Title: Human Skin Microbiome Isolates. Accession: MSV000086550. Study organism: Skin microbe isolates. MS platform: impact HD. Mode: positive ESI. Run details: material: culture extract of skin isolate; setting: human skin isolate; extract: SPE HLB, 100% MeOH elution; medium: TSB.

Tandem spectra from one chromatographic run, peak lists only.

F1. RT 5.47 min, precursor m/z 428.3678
70.0307;2
83.0523;3
93.0409;2
95.0551;3
98.9507;2
102.0641;2
120.9997;2
121.0714;2
135.0902;2
309.2665;100
310.2703;30
311.2791;4
324.3170;2
428.3675;9

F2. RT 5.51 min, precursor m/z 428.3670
95.0551;2
97.0706;1
123.0876;1
309.2665;100
310.2694;24
311.2790;6
428.3655;6

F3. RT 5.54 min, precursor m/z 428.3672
97.0699;2
121.0750;2
261.1130;2
309.2678;100
310.2708;18
311.2818;4
428.3697;5

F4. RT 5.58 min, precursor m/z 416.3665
109.0713;1
119.0559;2
283.2501;35
284.2529;7
285.2538;2
297.2661;100
298.2701;19
299.2718;1
416.3669;6

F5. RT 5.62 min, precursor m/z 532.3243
129.0753;42
263.1175;57
307.0989;78
311.2872;42
363.1631;100
419.2188;60
532.3182;57

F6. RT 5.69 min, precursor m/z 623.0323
269.9237;4
274.9188;4
287.9360;4
289.9304;8
290.9151;6
291.9265;4
311.9360;5
329.9476;4
331.9423;12
333.9381;4
351.9507;9
353.9461;4
373.9545;4
393.9626;20
395.9587;5
413.9690;14
415.9672;13
455.9832;21
457.9795;6
475.9890;22
477.9849;41
540.0040;100
541.0046;8
558.0153;31
619.4374;12
620.4430;14
621.4451;3
623.0324;81

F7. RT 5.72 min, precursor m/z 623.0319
125.9643;3
269.9221;5
274.9189;4
287.9342;4
289.9306;8
291.9251;5
311.9345;3
329.9466;5
331.9438;13
333.9382;5
351.9515;10
353.9464;5
373.9543;5
393.9633;25
395.9595;5
413.9693;18
415.9658;14
455.9820;21
457.9770;7
475.9897;20
477.9854;38
540.0037;100
541.0049;10
558.0142;32
559.0162;3
619.4379;10
620.4427;11
623.0314;77

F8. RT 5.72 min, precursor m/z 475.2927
147.0914;2
174.9933;3
251.0313;100
252.0352;15
253.0355;2
269.0427;2
307.0972;93
308.1004;16
309.1030;2
325.1083;2
363.1628;55
364.1653;12
365.1679;2
381.1735;2
419.2266;3
420.2273;1
473.3439;1

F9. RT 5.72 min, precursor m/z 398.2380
283.2517;9
311.2828;5
398.2354;100

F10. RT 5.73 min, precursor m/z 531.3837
102.0622;3
120.0501;2
307.0969;4
311.2824;28
312.2860;5
313.2878;1
363.1629;4
408.3356;2
419.2308;1
531.3846;100

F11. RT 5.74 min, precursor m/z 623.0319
269.9216;6
287.9323;4
289.9298;6
290.9138;4
311.9353;4
329.9465;4
331.9433;11
333.9392;5
351.9515;9
353.9462;6
393.9633;21
395.9602;4
413.9711;15
415.9659;15
455.9825;21
457.9782;7
475.9884;24
477.9846;40
478.9805;4
540.0038;100
541.0057;10
558.0146;33
559.0158;4
619.4404;10
620.4407;10
623.0307;83

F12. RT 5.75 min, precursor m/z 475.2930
147.0951;1
174.9941;1
251.0312;100
252.0345;15
253.0372;2
269.0432;2
307.0967;80
308.1004;18
309.1012;2
311.2805;3
325.1141;1
363.1631;52
364.1644;18
365.1718;1
419.2292;2
420.2371;1

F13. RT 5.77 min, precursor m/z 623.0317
269.9215;4
287.9333;5
289.9301;7
290.9157;5
291.9273;4
331.9434;13
333.9402;4
351.9495;9
353.9456;5
373.9560;5
393.9636;23
395.9595;4
413.9701;14
415.9660;12
455.9825;17
457.9791;6
475.9903;23
477.9853;37
540.0033;100
541.0028;9
558.0145;30
623.0315;88

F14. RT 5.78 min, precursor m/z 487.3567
147.0567;1
229.1389;2
311.2855;2
363.1670;1
485.1096;11
487.3570;100

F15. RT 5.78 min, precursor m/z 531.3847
229.1355;3
251.0340;7
307.0989;13
311.2760;4
363.1629;16
419.2275;5
531.3839;100

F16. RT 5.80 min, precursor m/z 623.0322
125.9639;4
274.9175;4
289.9312;6
290.9152;5
291.9264;4
331.9435;12
333.9386;5
351.9520;9
353.9441;6
393.9626;25
395.9604;4
413.9687;15
415.9653;15
455.9830;20
457.9777;8
475.9895;22
477.9851;41
478.9801;4
540.0037;100
541.0059;13
558.0140;33
623.0323;94

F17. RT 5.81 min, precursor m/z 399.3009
283.2529;6
297.2669;5
311.2817;6
340.3394;5
397.1880;6
399.3012;100

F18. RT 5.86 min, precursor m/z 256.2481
83.0531;4
88.0431;19
102.0612;19
109.0737;6
130.0948;4
256.2482;100

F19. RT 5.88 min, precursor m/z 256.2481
88.0431;19
102.0607;12
116.0793;4
130.0956;5
256.2472;100

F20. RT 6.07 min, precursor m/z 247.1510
98.0277;5
103.0223;7
107.0303;10
120.0537;16
124.0590;100
125.0665;8
148.0622;23
154.0493;19
165.0920;9

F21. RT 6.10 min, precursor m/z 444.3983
95.0511;2
175.0119;2
311.2824;100
312.2851;24
325.2996;16
326.3022;6
444.3969;7

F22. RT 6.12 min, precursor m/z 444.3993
109.0725;1
128.9244;1
311.2834;100
312.2862;25
313.2887;4
325.2994;12
326.3005;2
444.3961;8

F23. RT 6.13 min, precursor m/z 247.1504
98.0279;9
107.0324;7
120.0526;18
124.0604;100
125.0653;5
148.0618;33
154.0494;21
165.0932;6

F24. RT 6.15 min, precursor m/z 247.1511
98.0309;5
107.0306;10
111.9978;4
120.0523;15
124.0592;100
125.0635;5
148.0630;26
154.0513;14
165.0894;12
245.1152;5

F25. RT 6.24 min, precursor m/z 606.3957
80.9160;3
144.0514;3
200.9321;4
545.3792;3
603.4514;11
604.4337;4
606.3922;100

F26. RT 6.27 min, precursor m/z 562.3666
133.0573;3
501.3963;2
559.1315;6
559.4147;10
559.5165;5
560.1353;7
560.4240;6
560.5166;6
562.3685;100

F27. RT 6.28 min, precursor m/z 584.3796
255.2133;7
438.1891;4
558.0134;4
584.3813;100

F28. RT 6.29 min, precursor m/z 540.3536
229.1368;3
256.2484;24
257.2543;4
282.2659;10
283.2507;5
284.2824;6
311.2826;19
312.2899;4
497.2720;12
537.2600;4
537.5798;4
538.5967;3
540.3535;100

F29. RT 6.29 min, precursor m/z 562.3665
119.0561;3
123.0550;3
310.3022;3
559.1416;4
559.4270;7
559.5140;13
560.1349;7
560.4260;6
560.5224;10
562.3666;100

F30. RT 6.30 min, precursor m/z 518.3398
177.0882;5
515.2982;7
515.3892;14
516.2808;5
516.3799;4
518.3397;100

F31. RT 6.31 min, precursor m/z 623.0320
125.9634;5
269.9218;6
287.9345;4
289.9289;6
290.9157;4
291.9258;4
309.9377;4
311.9376;4
331.9434;11
333.9404;4
351.9488;8
353.9479;4
373.9562;4
393.9637;24
395.9591;4
413.9699;17
415.9663;15
455.9818;20
457.9776;7
475.9897;20
477.9861;41
478.9872;4
540.0038;100
541.0067;11
558.0147;32
623.0319;85

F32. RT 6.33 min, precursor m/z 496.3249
158.9407;5
381.2904;5
441.2118;12
493.2401;6
494.5692;10
496.3261;100

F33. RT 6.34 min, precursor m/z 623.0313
269.9237;4
287.9351;4
289.9315;6
290.9128;5
291.9261;4
329.9494;4
331.9439;12
333.9411;5
351.9514;7
353.9468;4
373.9579;4
391.9700;4
393.9643;23
395.9601;4
413.9691;15
415.9648;11
455.9827;19
457.9778;7
475.9884;21
477.9848;35
540.0037;100
541.0046;12
558.0145;29
623.0311;86

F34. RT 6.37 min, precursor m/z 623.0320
125.9645;4
269.9220;4
289.9319;7
290.9143;4
291.9262;4
329.9475;4
331.9428;12
333.9400;4
351.9491;7
371.9609;4
373.9584;4
393.9633;21
395.9621;4
413.9709;15
415.9669;14
455.9813;20
457.9775;6
475.9890;23
477.9853;36
478.9869;4
540.0035;100
541.0045;9
558.0145;30
623.0307;87

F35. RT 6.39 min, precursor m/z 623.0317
125.9644;5
269.9236;5
287.9351;4
289.9304;8
290.9140;6
291.9275;5
329.9486;5
331.9434;14
333.9371;5
351.9516;10
353.9454;5
393.9616;23
395.9582;5
413.9702;13
415.9653;15
455.9821;20
457.9770;6
475.9900;24
477.9855;36
540.0034;100
541.0060;10
558.0134;37
623.0321;84

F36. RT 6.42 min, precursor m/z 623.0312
125.9642;4
269.9233;4
274.9184;4
289.9290;8
291.9292;4
329.9508;5
331.9436;14
333.9385;6
351.9484;9
353.9464;4
373.9561;4
393.9629;23
395.9600;4
413.9684;15
415.9650;15
455.9818;18
457.9779;8
475.9900;22
477.9852;41
478.9780;4
540.0037;100
541.0060;9
558.0146;32
559.0159;4
623.0312;88

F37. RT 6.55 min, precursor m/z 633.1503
183.1294;3
184.8676;3
205.0661;3
631.4453;4
631.4818;6
631.5861;3
633.1501;100

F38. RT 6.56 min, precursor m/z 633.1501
225.0264;2
286.9979;2
630.4283;2
631.4634;2
633.1497;100

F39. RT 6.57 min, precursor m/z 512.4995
88.0433;7
184.8681;8
228.2192;6
256.2485;93
257.2536;12
274.2616;11
283.2496;100
284.2544;13
510.2907;6
512.4989;59

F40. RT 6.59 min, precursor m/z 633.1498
80.9141;3
177.0675;3
184.8680;3
223.0448;3
225.0404;3
285.9945;3
286.9935;3
301.0445;3
329.2334;4
357.0566;4
361.0247;3
630.3969;2
631.4489;4
631.5037;3
633.1503;100

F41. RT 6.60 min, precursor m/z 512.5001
102.0613;5
123.0152;6
184.8663;7
209.0542;5
256.2492;99
257.2518;17
274.2634;8
283.2496;100
284.2520;19
311.2848;9
512.4979;59

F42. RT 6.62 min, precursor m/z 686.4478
123.0113;1
179.0853;1
311.2819;2
620.4167;2
683.3567;2
683.6285;1
684.6656;1
686.4490;100

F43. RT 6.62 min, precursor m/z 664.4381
144.0514;2
158.9450;2
283.2507;5
311.2820;4
439.1942;2
495.2622;9
496.2679;2
551.3293;10
552.3326;2
607.3847;3
608.3958;2
661.3218;1
661.4472;2
661.5092;3
662.4922;1
664.4379;100

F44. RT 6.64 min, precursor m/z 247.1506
70.0297;5
83.0290;4
107.0315;10
120.0532;11
124.0592;100
125.0618;7
148.0603;22
154.0491;10
165.0908;6
189.0886;3

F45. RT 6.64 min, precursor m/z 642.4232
144.0516;1
177.0871;1
184.8693;1
223.0772;1
255.2195;1
283.2495;3
284.2521;1
311.2903;1
639.3031;1
639.3489;1
639.4171;1
640.4121;1
640.5887;1
642.4233;100

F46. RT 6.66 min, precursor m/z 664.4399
89.0282;3
166.0648;2
177.0909;2
197.0583;2
223.0738;1
283.2501;3
311.2815;9
437.1737;2
439.2025;2
495.2628;16
496.2669;4
497.2767;2
551.3278;8
552.3287;4
598.3961;3
607.3939;6
608.3849;4
661.4783;2
662.4467;3
662.5417;2
664.4370;100

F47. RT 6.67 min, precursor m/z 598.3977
133.0635;1
144.0519;1
177.0909;1
283.2498;1
312.3115;1
595.2688;1
596.3503;1
596.6030;2
598.3970;100

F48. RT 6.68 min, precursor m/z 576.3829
89.0281;1
133.0593;3
144.0526;1
166.0658;1
181.0649;1
184.8686;1
192.1134;1
267.2517;1
437.1851;1
519.2598;1
573.3049;1
573.3857;1
573.4502;2
574.2784;1
574.3207;1
574.3670;1
574.4794;1
576.3827;100

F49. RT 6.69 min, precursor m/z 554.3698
89.0270;1
133.0603;1
177.0923;1
181.0617;1
184.8673;1
211.1264;1
229.1393;1
326.1947;1
550.6298;1
551.2752;1
551.3616;1
551.6301;11
552.6291;1
554.3690;100

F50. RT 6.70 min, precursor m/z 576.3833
89.0259;1
133.0611;1
166.0670;1
184.8672;1
515.2763;1
569.3020;1
573.3602;1
573.4432;2
574.3473;1
574.4382;1
576.3821;100

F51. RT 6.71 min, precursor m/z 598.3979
133.0583;2
144.0505;2
166.0639;1
311.2876;1
312.3053;1
313.3212;1
328.3272;1
532.8501;1
595.2617;1
595.3957;1
596.3427;1
596.5956;3
598.3959;100
